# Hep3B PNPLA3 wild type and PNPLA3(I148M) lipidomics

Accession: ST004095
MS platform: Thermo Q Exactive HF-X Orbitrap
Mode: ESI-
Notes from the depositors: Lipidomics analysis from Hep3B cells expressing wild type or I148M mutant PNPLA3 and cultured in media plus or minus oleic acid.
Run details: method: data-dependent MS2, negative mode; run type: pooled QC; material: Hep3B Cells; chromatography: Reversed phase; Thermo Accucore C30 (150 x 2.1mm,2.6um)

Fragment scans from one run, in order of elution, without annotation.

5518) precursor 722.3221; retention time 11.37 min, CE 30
255.233   100
302.837   73
256.236   54
702.063   29
587.792   22
314.764   20
234.207   19
459.208   19
188.039   18
65.026   16

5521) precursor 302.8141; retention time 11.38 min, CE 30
62.063   100

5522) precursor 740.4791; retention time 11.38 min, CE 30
304.236   100
303.233   68
255.233   55
256.236   52
305.239   49
260.246   15
257.239   15
140.011   13
302.834   10
259.243   8
196.037   5
419.171   5
663.430   5
261.249   5
197.041   5
595.441   5
311.362   5
362.942   4
156.191   4
210.112   4
316.380   4

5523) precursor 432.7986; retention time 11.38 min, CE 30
302.825   100
265.730   17
296.780   16
332.929   16
289.089   16
204.193   16
54.082   15
55.065   15
51.893   15
119.040   14

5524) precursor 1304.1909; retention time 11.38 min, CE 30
302.827   100
711.038   26
711.106   19
1182.472   17
302.808   16
128.031   15
210.822   14
111.094   13

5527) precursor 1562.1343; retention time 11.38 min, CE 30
302.822   100
302.843   53
702.351   50
1463.250   42
1050.430   40
701.778   38
635.921   36
160.488   36
535.466   35
108.095   35
1225.060   35
953.599   35
153.048   34
811.558   34
714.627   33
226.225   33
760.899   32
410.147   32
139.883   31
811.443   30
156.212   29
150.702   25

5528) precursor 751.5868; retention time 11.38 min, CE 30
302.837   100
255.233   34
721.368   26
302.816   23
377.288   17
227.202   15
504.060   15
564.244   14
451.074   14
374.693   13
140.840   13
261.760   13
481.686   13
56.085   12
73.034   12
125.099   12

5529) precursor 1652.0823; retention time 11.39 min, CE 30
886.555   100
302.833   95
885.550   84
303.233   80
241.012   68
283.264   56
419.257   48
309.157   30
790.273   27
191.857   26
595.311   26
173.637   25
702.119   24
207.296   23
148.816   23
115.948   22
217.586   22
121.401   21

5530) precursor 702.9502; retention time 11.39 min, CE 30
302.829   100
604.082   31
62.053   27
282.857   26
212.238   26
62.055   25
229.900   25
210.256   23
230.744   22

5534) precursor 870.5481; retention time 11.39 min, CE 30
702.678   100
302.840   92
112.984   90
302.820   82
62.070   72
122.095   53
60.935   53
522.891   52
284.953   47
142.150   44
270.990   44
209.914   43

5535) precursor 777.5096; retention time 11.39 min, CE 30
253.217   100
254.220   67
255.233   52
256.236   36
302.832   10
168.043   6
281.249   5
227.202   3
703.153   3
125.161   2
574.008   2
222.790   2
620.436   2
481.313   2
215.106   2
62.079   2
262.257   2
233.248   2
187.213   2
138.866   2

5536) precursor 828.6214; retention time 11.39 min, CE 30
279.233   100
281.249   40
302.842   6
303.232   5
302.820   4
304.235   4
168.042   3
255.233   3
790.034   2
712.928   2
703.095   2
80.055   2
650.323   2
506.325   2
63.888   2
120.984   2
62.080   2
95.953   2
183.794   2

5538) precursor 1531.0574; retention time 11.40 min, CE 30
303.233   100
302.837   54
281.248   47
721.492   26
304.236   21
302.816   18
721.563   13
259.243   12
1277.790   10
141.362   10
282.252   9
578.560   9
396.291   9
599.525   9
697.231   9
112.986   8
377.143   8
713.334   8
630.453   8
1027.244   8
112.310   8
222.811   8

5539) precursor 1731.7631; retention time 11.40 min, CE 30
212.948   100
302.827   21
858.065   18
1454.367   17
337.002   16
179.998   16
726.476   16
640.322   16
140.148   15
326.450   15
626.478   15
268.442   14
368.500   14
375.346   14

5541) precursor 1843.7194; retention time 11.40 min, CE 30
215.364   100
195.308   44
611.700   41
587.086   40
302.838   39
537.240   39
544.608   38
709.448   37
554.592   37
167.964   37
268.309   37
210.467   35
539.054   33

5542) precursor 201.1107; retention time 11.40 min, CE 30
201.113   100
61.600   73
100.569   73
63.568   73
119.576   71
148.839   67
156.266   64
58.519   60
67.645   57
60.526   56

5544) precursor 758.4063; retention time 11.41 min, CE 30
302.822   100
302.843   60
62.060   49
695.589   38
702.298   36
599.970   36
220.028   34
134.865   33
530.052   32
200.027   32
233.085   32
516.249   31
244.274   31
234.861   31
108.095   29
190.123   29

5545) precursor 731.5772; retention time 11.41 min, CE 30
302.825   100
721.153   26
695.141   12
594.703   12
410.020   11
540.326   11
267.745   10
273.136   10

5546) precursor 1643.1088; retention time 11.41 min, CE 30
885.549   100
283.264   67
303.233   63
241.012   52
419.257   31
581.310   29
302.835   24
223.001   20
152.995   19
702.591   11
297.037   10
452.813   9
387.528   9
599.320   8
1543.456   8
317.602   8
567.475   7
1445.893   7
113.482   7
242.576   7
377.337   7
405.372   7

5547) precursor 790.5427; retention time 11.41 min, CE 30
281.248   100
329.248   100
302.827   80
253.217   27
62.081   26
702.914   25
621.987   23
241.217   19
378.163   17
82.927   17
161.071   17
417.763   17
209.066   16
135.976   16
214.167   16
78.956   15

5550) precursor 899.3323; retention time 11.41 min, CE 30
302.831   100
702.600   29
71.026   23
601.922   22
181.018   22
487.175   21
385.213   20
165.089   20
117.881   19

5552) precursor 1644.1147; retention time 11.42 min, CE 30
283.264   100
885.548   98
241.011   95
303.233   86
886.555   85
302.840   60
419.256   44
152.995   42
302.818   38
721.600   33
223.000   31
304.236   30
581.310   27
420.260   21
297.037   15
437.267   14
684.247   14
201.159   13
551.628   13
184.726   13
706.713   13
284.267   12

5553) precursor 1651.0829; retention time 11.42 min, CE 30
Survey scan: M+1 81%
885.548   100
303.233   75
241.011   67
283.264   60
419.257   37
302.839   36
581.308   20
152.995   20
223.001   18
718.024   13
302.817   13
601.278   9
259.023   8
297.037   8
599.321   8
529.784   8
717.959   7
259.242   7
1033.117   7
1328.245   6
877.273   6
946.665   6

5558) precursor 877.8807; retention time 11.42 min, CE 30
302.831   100
703.076   31
791.615   27
62.090   25
104.999   22
296.188   21
450.499   20
293.019   19
184.961   19
102.091   19
72.025   19
184.842   18
213.109   17

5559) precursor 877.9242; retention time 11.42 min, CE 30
302.839   100
302.819   75
107.096   45
701.879   45
333.226   45
401.671   41
62.064   37
63.017   36
114.846   35
251.877   34
74.055   33
234.956   33

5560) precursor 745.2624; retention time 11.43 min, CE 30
302.828   100
619.176   27
209.001   25
431.261   25
77.945   25
67.970   24
166.023   23
169.205   23
74.072   22
300.347   22
140.848   22
108.103   21
134.021   21

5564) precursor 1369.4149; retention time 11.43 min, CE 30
302.823   100
713.552   42
302.844   34
673.128   18
178.143   17
256.916   16
209.967   16
320.221   15

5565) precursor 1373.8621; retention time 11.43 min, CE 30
302.838   100
721.647   50
302.817   31
1260.301   20
382.936   18
621.000   17
354.242   16
609.267   16
164.941   16
351.828   16
193.045   15
213.196   15
129.026   15
490.482   15
304.756   14
112.869   13

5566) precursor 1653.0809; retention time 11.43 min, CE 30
302.821   100
886.552   97
283.264   86
241.012   79
303.232   73
887.558   67
302.845   51
885.550   49
721.645   36
419.256   35
152.995   34
284.268   33
721.714   27
304.238   26
581.309   24
714.796   22
1216.300   21
1047.633   19
1339.021   19
410.112   18
907.215   18
257.257   17

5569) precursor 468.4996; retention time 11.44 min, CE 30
302.822   100
250.225   37
135.840   36
294.954   36
84.048   35

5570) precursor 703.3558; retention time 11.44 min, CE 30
215.213   100
520.308   54
338.326   49
302.824   44
520.756   41
407.314   41
126.031   39
192.087   39
94.947   38
59.914   36
363.210   36

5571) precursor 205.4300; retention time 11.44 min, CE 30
97.961   100
162.053   100
157.155   88
198.873   87
175.102   87
135.853   83

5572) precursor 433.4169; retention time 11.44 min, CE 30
302.832   100
112.947   42
401.846   41
174.140   40
129.004   39

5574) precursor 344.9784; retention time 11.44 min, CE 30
302.821   100
280.983   57
302.843   43
164.981   21
298.221   21
291.901   18

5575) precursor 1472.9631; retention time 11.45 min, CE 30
214.995   100
643.535   44
630.028   43
1129.061   42
1372.588   41
873.754   40
486.207   39
489.876   38
1082.276   38
281.249   38
994.196   37
790.262   36
160.149   34
117.154   33
344.893   33
116.957   32
161.004   31

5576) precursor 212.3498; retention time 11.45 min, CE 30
168.988   100
61.954   5
140.008   4
178.987   4
85.095   4

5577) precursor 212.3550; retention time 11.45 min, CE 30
168.989   100
88.097   4
140.933   4
83.062   4

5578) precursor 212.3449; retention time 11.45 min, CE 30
168.989   100
187.133   5
205.841   5
157.066   5
188.989   4

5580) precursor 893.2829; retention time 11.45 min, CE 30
302.820   100
302.842   95
717.171   47
717.103   39
877.761   23
639.945   22
397.025   21
299.142   20
285.209   20
847.690   20
454.740   20
243.082   20
128.931   20
341.139   19
82.111   19
123.038   19

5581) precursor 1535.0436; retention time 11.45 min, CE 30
302.840   100
302.819   65
721.561   40
281.249   28
255.232   26
995.519   22
400.515   20
1510.080   19
111.903   18
253.218   17
247.060   17
583.482   17
293.122   15
228.269   14

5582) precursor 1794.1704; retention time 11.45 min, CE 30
302.832   100
283.264   38
241.012   37
885.553   34
1587.595   34
1419.859   33
1571.235   31
1158.066   30
1310.627   29
329.584   28
170.560   26
328.701   26
145.066   25
226.634   24
153.174   24
253.797   23

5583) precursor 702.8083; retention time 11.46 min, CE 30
302.838   100
302.816   37
460.266   15
194.017   13
167.012   13
526.610   13
133.873   12
200.817   12

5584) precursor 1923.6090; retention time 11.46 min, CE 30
302.819   100
302.843   99
1474.008   24
722.260   24
302.802   23
350.436   21
1155.152   20
312.406   20
1577.769   20
580.474   20
538.088   19
292.015   19
722.187   19
462.811   18
727.009   18
257.601   17
450.148   17
725.392   17

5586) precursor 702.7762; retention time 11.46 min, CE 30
211.056   100
302.830   29
667.730   16
137.893   12
502.121   12
291.842   11
224.021   10
62.013   10
62.015   9

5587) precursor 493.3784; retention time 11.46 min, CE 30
302.826   100
451.848   14
150.850   13
216.260   11

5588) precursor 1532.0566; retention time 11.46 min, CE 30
303.233   100
281.249   53
304.236   46
302.837   43
282.251   27
703.267   15
166.632   14
1212.893   14
723.772   14
1313.606   14
500.177   13
397.521   13
723.853   13
146.706   12
1305.161   12
252.918   12
214.671   12
160.474   12
428.856   11
385.912   11
152.716   11

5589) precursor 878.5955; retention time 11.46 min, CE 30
302.833   100
281.248   46
329.247   34
62.060   31
434.121   25
101.970   25
93.885   25
192.142   24
410.952   24
377.297   23
248.755   22
71.008   21

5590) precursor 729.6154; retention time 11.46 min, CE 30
302.828   100
165.033   30
471.802   29
124.873   27
673.266   27
365.049   26
169.215   25
230.799   25
62.059   23

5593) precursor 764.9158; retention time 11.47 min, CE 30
303.233   100
281.248   77
259.243   14
140.011   10
304.236   10
196.037   9
329.249   6
282.252   5
255.233   5
205.196   4
478.292   3
78.958   3
59.013   2
122.000   2
302.840   1
302.820   1

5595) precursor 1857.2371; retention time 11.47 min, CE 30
302.833   100
704.499   28
575.097   23
1507.885   23
247.542   19
551.410   19
254.677   19
424.809   18
162.457   18
420.430   17
400.203   17
631.595   16
206.789   16
234.220   15

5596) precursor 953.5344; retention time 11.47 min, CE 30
302.825   100
303.232   35
760.125   28
633.485   28
512.859   25
305.719   24
496.086   24
647.704   23
647.640   23
299.124   22
241.813   22
85.040   21
70.001   20

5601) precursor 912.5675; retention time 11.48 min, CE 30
302.826   100
241.012   84
283.264   66
330.252   41
152.995   41
904.271   35
284.267   32
723.244   31
302.843   30
223.001   28
575.211   28
489.974   28
242.738   27
582.310   27

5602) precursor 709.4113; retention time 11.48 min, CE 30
302.841   100
302.820   67
62.055   56
276.960   51
548.992   50
701.162   49
701.930   48
55.066   41
374.375   40

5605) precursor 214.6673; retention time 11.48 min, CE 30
76.893   100
58.968   87
154.002   86

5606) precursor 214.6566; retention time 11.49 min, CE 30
62.064   100
135.398   78
119.691   72
67.213   67
96.287   66
207.317   65
132.057   63
115.707   62
74.477   58
51.763   57
54.354   57

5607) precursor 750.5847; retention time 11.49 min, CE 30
255.233   100
302.821   57
227.202   54
302.843   32
709.188   29
690.565   28
168.042   24
281.248   15
333.138   14
101.002   14
86.990   14
178.216   14
688.827   13
490.965   13
256.237   13
229.884   13
224.070   13
67.939   11

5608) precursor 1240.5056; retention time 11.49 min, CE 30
302.824   100
709.268   37
302.846   33
188.193   23
409.258   22
183.049   22
463.799   21
754.740   21
127.027   20
814.527   20
135.024   20
219.236   19
141.153   18
130.889   17

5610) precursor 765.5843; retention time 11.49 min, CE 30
303.233   100
304.236   90
281.248   78
282.252   56
140.011   14
259.243   13
260.246   11
196.037   9
302.827   5
78.958   5
329.249   5
479.298   4
205.196   4
255.233   3
330.252   3
59.013   3
303.253   3
478.293   2
702.402   2
206.199   2
256.236   2
62.068   2

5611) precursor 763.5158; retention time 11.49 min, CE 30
302.835   100
281.249   62
303.233   58
702.327   32
62.065   31
60.918   28
215.156   27
330.339   27
66.058   26
608.193   26
135.890   26
149.021   25
404.147   25
392.148   25
89.860   25
65.071   24

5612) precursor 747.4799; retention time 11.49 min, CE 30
255.233   100
281.249   70
152.995   11
302.829   6
171.006   3
168.042   2
227.032   2
509.289   2
78.958   2
718.235   1
687.540   1
283.264   1
483.276   1
391.226   1
